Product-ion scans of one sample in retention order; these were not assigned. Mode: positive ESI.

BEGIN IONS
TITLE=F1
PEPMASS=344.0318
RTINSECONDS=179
342.037 100
341.191 12
310.085 23
308.062 43
306.068 24
248.976 11
212.119 18
190.160 18
169.059 13
168.068 14
167.102 13
167.062 13
132.092 20
131.085 11
END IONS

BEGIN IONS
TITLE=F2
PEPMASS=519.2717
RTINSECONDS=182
519.278 100
443.151 10
439.313 8
403.201 8
366.226 10
359.165 17
351.654 9
309.167 8
245.144 9
227.123 12
221.143 10
217.063 9
184.067 9
149.056 9
END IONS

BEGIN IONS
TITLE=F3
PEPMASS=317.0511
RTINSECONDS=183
317.053 37
315.225 46
315.105 10
315.057 44
240.990 14
236.135 11
235.130 100
202.177 7
189.087 16
153.055 9
149.097 12
147.118 8
136.085 8
121.108 7
END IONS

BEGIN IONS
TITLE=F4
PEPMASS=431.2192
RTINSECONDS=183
431.225 100
429.390 4
429.182 8
386.173 5
374.267 4
349.132 4
315.141 5
314.089 5
311.119 5
295.020 5
176.065 5
169.045 5
136.122 5
135.037 4
END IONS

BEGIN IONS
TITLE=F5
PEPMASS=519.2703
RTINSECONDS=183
519.276 100
517.254 11
500.218 8
498.492 9
494.193 8
487.211 9
419.255 9
416.712 10
389.143 7
359.165 10
346.208 9
339.153 9
269.068 8
119.088 8
END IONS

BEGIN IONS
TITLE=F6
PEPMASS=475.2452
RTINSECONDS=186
475.251 100
406.222 3
359.171 9
325.121 3
316.152 3
315.139 16
259.136 3
227.125 6
223.173 3
213.184 3
183.103 4
178.156 3
167.066 3
135.114 3
END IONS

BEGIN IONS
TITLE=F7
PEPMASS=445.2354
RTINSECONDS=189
443.302 95
443.262 100
443.153 100
402.143 80
382.895 80
363.050 75
281.950 80
227.057 80
195.076 80
176.971 84
173.087 83
153.021 94
118.086 84
104.945 75
END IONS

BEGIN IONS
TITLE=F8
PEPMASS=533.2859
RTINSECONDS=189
533.291 100
455.223 8
445.249 8
378.655 9
375.189 10
374.181 12
373.184 16
333.020 10
329.159 12
315.139 21
205.029 8
201.106 9
184.076 12
131.046 9
END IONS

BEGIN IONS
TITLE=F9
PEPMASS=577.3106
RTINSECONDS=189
577.318 100
558.322 9
557.300 8
418.211 8
408.208 7
373.183 11
355.100 11
329.155 8
296.033 7
265.110 8
193.103 8
184.072 28
143.067 7
95.068 7
END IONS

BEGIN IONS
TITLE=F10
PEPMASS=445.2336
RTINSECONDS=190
445.240 100
400.282 12
371.831 8
329.162 11
267.165 8
263.166 9
253.044 8
247.061 8
233.124 11
201.120 8
162.111 10
154.084 8
139.122 10
118.087 9
END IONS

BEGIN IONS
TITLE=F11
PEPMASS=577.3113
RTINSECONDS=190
577.318 100
574.315 25
557.309 11
556.302 21
531.274 10
498.264 9
417.209 14
376.045 10
367.046 10
351.205 13
334.227 9
331.095 12
184.077 20
173.111 10
END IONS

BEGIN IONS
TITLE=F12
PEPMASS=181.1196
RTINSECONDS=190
181.123 100
164.149 7
163.147 14
163.127 8
163.107 9
153.129 8
142.119 8
140.947 7
137.133 7
135.116 28
135.072 8
107.084 18
102.999 9
101.004 23
END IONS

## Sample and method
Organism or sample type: Cyanobacteria
Acquired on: maXis
Preparation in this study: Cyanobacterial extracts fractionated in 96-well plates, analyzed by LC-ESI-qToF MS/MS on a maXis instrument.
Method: LC-ESI-qToF MS/MS, maXis
Title: Cyanobacteria
Repository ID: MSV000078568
